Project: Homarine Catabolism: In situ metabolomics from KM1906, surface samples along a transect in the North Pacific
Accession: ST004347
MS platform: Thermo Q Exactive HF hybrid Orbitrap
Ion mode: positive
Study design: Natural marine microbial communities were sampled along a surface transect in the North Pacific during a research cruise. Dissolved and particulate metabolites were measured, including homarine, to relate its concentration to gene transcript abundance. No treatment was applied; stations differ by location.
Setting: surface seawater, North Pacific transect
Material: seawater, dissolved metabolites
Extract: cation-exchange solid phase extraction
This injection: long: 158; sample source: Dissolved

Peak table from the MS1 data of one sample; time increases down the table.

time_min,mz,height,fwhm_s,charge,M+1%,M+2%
0.94,262.238,1.8e4,35,-,-,-
0.96,104.037,1.5e4,12,-,-,-
0.97,172.170,1.5e4,8,-,-,-
0.97,288.253,1.5e4,26,-,-,-
0.99,84.058,2.7e4,74,-,-,-
0.99,235.081,2.6e4,86,-,-,-
0.99,199.049,2.4e4,50,-,-,-
0.99,371.327,2.1e4,35,-,-,-
0.99,251.223,1.7e4,72,-,-,-
1.00,256.059,2.4e4,52,-,-,-
1.00,71.050,1.9e4,6,-,-,-
1.00,401.887,1.6e4,34,-,-,-
1.00,111.044,1.5e4,12,-,-,-
1.00,284.295,1.5e4,10,-,-,-
1.02,216.067,1.7e4,18,-,-,-
1.02,140.011,1.5e4,8,-,-,-
1.04,213.064,2.0e4,31,-,-,-
1.04,227.343,1.9e4,16,-,-,-
1.04,416.373,1.8e4,45,-,-,-
1.04,382.082,1.7e4,20,-,-,-
1.04,169.086,1.7e4,9,-,-,-
1.05,258.279,1.6e4,12,-,-,-
1.08,322.910,1.7e4,23,-,-,-
1.10,552.871,2.1e4,31,-,-,-
1.10,437.346,1.7e4,38,-,-,-
1.10,482.405,1.6e4,35,-,-,-
1.10,227.212,1.5e4,13,-,-,-
1.11,243.055,3.1e4,80,-,-,-
1.11,264.160,1.5e4,14,-,-,-
1.13,399.109,2.0e4,56,-,-,-
1.13,193.095,1.7e4,42,-,-,-
1.14,256.264,3.4e4,56,-,-,-
1.14,399.891,1.9e4,48,-,-,-
1.14,185.184,1.7e4,23,-,-,-
1.14,367.332,1.7e4,9,-,-,-
1.14,154.123,1.6e4,25,-,-,-
1.16,312.040,2.1e4,31,-,-,-
1.16,382.877,2.1e4,40,-,-,-
1.16,318.300,1.9e4,65,-,-,-
1.16,165.139,1.9e4,18,-,-,-
1.16,340.348,1.6e4,37,-,-,-
1.18,181.014,2.1e4,33,-,-,-
1.19,131.162,1.7e4,61,-,-,-
1.21,193.134,2.2e4,73,-,-,-
1.21,408.368,1.5e4,7,-,-,-
1.22,126.074,2.0e4,37,-,-,-
1.24,256.165,2.2e4,72,-,-,-
1.24,104.107,1.5e4,34,-,-,-
1.24,447.347,1.5e4,21,-,-,-
1.27,227.338,1.9e4,11,-,-,-
1.27,366.373,1.6e4,16,-,-,-
1.30,150.027,2.6e4,31,-,-,-
1.30,383.114,1.6e4,31,-,-,-
1.30,216.067,1.5e4,13,-,-,-
1.32,191.111,2.1e4,83,-,-,-
1.33,208.170,1.7e4,15,-,-,-
1.33,104.037,1.6e4,19,-,-,-
1.35,343.154,1.7e4,47,-,-,-
1.36,306.181,1.6e4,14,-,-,-
1.36,153.077,1.6e4,27,-,-,-
1.38,230.085,1.7e4,14,-,-,-
1.40,478.865,2.4e4,28,-,-,-
1.40,227.333,1.8e4,17,-,-,-
1.40,214.984,1.7e4,10,-,-,-
1.40,278.903,1.6e4,37,-,-,-
1.41,463.131,1.5e4,7,-,-,-
1.41,152.128,1.5e4,13,-,-,-
1.41,97.992,1.5e4,36,-,-,-
1.43,335.011,6.1e4,8,-,-,-
1.43,628.195,3.5e4,7,1,48,-
1.43,702.214,2.2e4,5,-,-,-
1.43,371.102,2.0e4,8,-,-,-
1.43,776.233,1.7e4,5,-,-,-
1.45,554.177,4.3e4,8,1,47,-
1.45,480.158,3.6e4,8,1,41,-
1.45,389.112,2.9e4,8,-,-,-
1.45,680.480,2.8e4,8,1,38,-
1.45,151.097,2.1e4,73,-,-,-
1.45,391.073,2.1e4,5,-,-,-
1.45,60.058,2.1e4,58,-,-,-
1.45,187.180,1.6e4,9,-,-,-
1.45,537.166,1.5e4,8,-,-,-
1.46,515.413,2.7e4,6,-,-,-
1.46,160.153,1.7e4,12,-,-,-
1.46,334.310,1.6e4,38,-,-,-
1.46,384.146,1.5e4,14,-,-,-
1.48,223.064,3.2e4,8,-,-,-
1.48,297.082,2.2e4,10,-,-,-
1.48,307.096,1.9e4,10,-,-,-
1.48,401.887,1.6e4,6,-,-,-
1.49,172.097,1.5e4,24,-,-,-
1.51,99.100,1.6e4,12,-,-,-
1.53,473.265,3.7e4,8,-,-,-
1.53,120.056,2.5e4,8,-,-,-
1.53,355.368,2.3e4,46,-,-,-
1.53,488.301,1.8e4,7,-,-,-
1.53,126.128,1.8e4,17,-,-,-
1.53,371.327,1.8e4,5,-,-,-
1.54,120.081,1.5e4,11,-,-,-
1.56,280.175,4.6e4,13,-,-,-
1.57,322.186,4.3e4,7,-,-,-
1.57,314.233,3.6e4,16,-,-,-
1.57,85.051,1.8e4,20,-,-,-
1.57,170.154,1.6e4,26,-,-,-
1.59,277.128,2.8e4,9,-,-,-
1.59,294.155,2.7e4,10,-,-,-
1.59,141.983,1.5e4,7,-,-,-
1.60,213.148,6.0e4,11,-,-,-
1.60,250.165,5.8e4,10,-,-,-
1.60,286.201,4.6e4,14,-,-,-
1.60,292.223,4.2e4,13,-,-,-
1.60,185.154,3.9e4,19,-,-,-
1.60,269.175,3.2e4,9,-,-,-
1.60,335.978,3.1e4,69,-,-,-
1.60,308.207,2.4e4,9,-,-,-
1.60,239.107,2.1e4,6,-,-,-
1.60,263.041,1.6e4,17,-,-,-
1.62,157.122,6.0e4,9,-,-,-
1.62,294.952,6.0e4,59,-,-,-
1.62,171.138,5.8e4,13,-,-,-
1.62,258.206,5.2e4,10,-,-,-
1.62,296.207,3.6e4,9,-,-,-
1.62,293.196,3.5e4,8,-,-,-
1.62,77.039,3.5e4,31,-,-,-
1.62,310.222,3.5e4,16,-,-,-
1.62,254.139,3.2e4,10,-,-,-
1.62,222.170,3.2e4,9,-,-,-
1.62,153.127,3.0e4,33,-,-,-
1.62,147.080,3.0e4,42,-,-,-
1.62,205.144,2.9e4,10,-,-,-
1.62,283.133,2.4e4,7,-,-,-
1.62,312.217,2.4e4,9,-,-,-
1.62,318.227,2.3e4,4,-,-,-
1.62,234.170,2.1e4,9,-,-,-
1.62,218.211,2.0e4,52,-,-,-
1.64,280.212,7.7e4,9,-,-,-
1.64,199.133,6.8e4,9,-,-,-
1.64,209.154,6.3e4,20,-,-,-
1.64,159.030,3.8e4,16,-,-,-
1.64,105.045,3.8e4,21,-,-,-
1.64,288.181,3.7e4,12,-,-,-
1.64,272.143,3.6e4,9,-,-,-
1.64,266.160,3.5e4,11,-,-,-
1.64,211.169,3.4e4,10,-,-,-
1.64,236.149,3.2e4,5,-,-,-
1.64,279.180,3.0e4,10,-,-,-
1.64,353.936,2.6e4,16,-,-,-
1.64,282.170,2.5e4,9,-,-,-
1.64,270.206,2.5e4,7,-,-,-
1.64,274.165,2.4e4,11,-,-,-
1.64,324.238,2.3e4,7,-,-,-
1.64,246.134,2.3e4,9,-,-,-
1.64,193.159,1.6e4,9,-,-,-
1.65,261.143,6.2e4,11,-,-,-
1.65,309.227,6.1e4,10,-,-,-
1.65,261.121,5.4e4,48,-,-,-
1.65,313.996,4.6e4,14,-,-,-
1.65,326.254,4.5e4,10,-,-,-
1.65,221.154,4.5e4,10,-,-,-
1.65,244.154,4.4e4,13,-,-,-
1.65,255.102,3.9e4,8,-,-,-
1.65,209.117,3.8e4,23,-,-,-
1.65,316.188,3.7e4,12,-,-,-
1.65,155.047,3.7e4,5,-,-,-
1.65,253.180,2.9e4,14,-,-,-
1.65,391.961,2.5e4,16,-,-,-
1.65,264.160,2.3e4,19,-,-,-
1.65,294.227,2.3e4,7,-,-,-
1.67,225.148,7.6e4,13,-,-,-
1.67,191.164,7.0e4,9,-,-,-
1.67,140.011,4.9e4,9,-,-,-
1.67,288.217,4.4e4,17,-,-,-
1.67,250.051,4.3e4,8,-,-,-
1.67,155.070,4.3e4,13,-,-,-
1.67,119.086,4.1e4,29,-,-,-
1.67,216.123,3.9e4,19,-,-,-
1.67,213.112,3.8e4,20,-,-,-
1.67,151.097,3.6e4,19,-,-,-
1.67,223.169,3.0e4,19,-,-,-
1.67,276.181,2.8e4,24,-,-,-
1.67,256.191,2.6e4,11,-,-,-
1.67,316.212,2.6e4,9,-,-,-
1.67,179.143,2.4e4,9,-,-,-
1.67,227.328,2.1e4,11,-,-,-
1.68,109.065,7.7e4,20,-,-,-
1.68,255.159,7.4e4,9,-,-,-
1.68,249.169,6.1e4,8,-,-,-
1.68,240.181,5.1e4,9,-,-,-
1.68,239.164,4.9e4,10,-,-,-
1.68,362.170,4.9e4,7,-,-,-
1.68,260.222,4.2e4,11,-,-,-
1.68,127.075,4.1e4,33,-,-,-
1.68,228.159,4.0e4,21,-,-,-
1.68,237.091,4.0e4,8,-,-,-
1.68,302.233,3.8e4,12,-,-,-
1.68,261.110,3.7e4,8,-,-,-
1.68,113.060,3.6e4,18,-,-,-
1.68,135.117,3.5e4,29,-,-,-
1.68,135.081,3.5e4,16,-,-,-
1.68,235.169,3.0e4,17,-,-,-
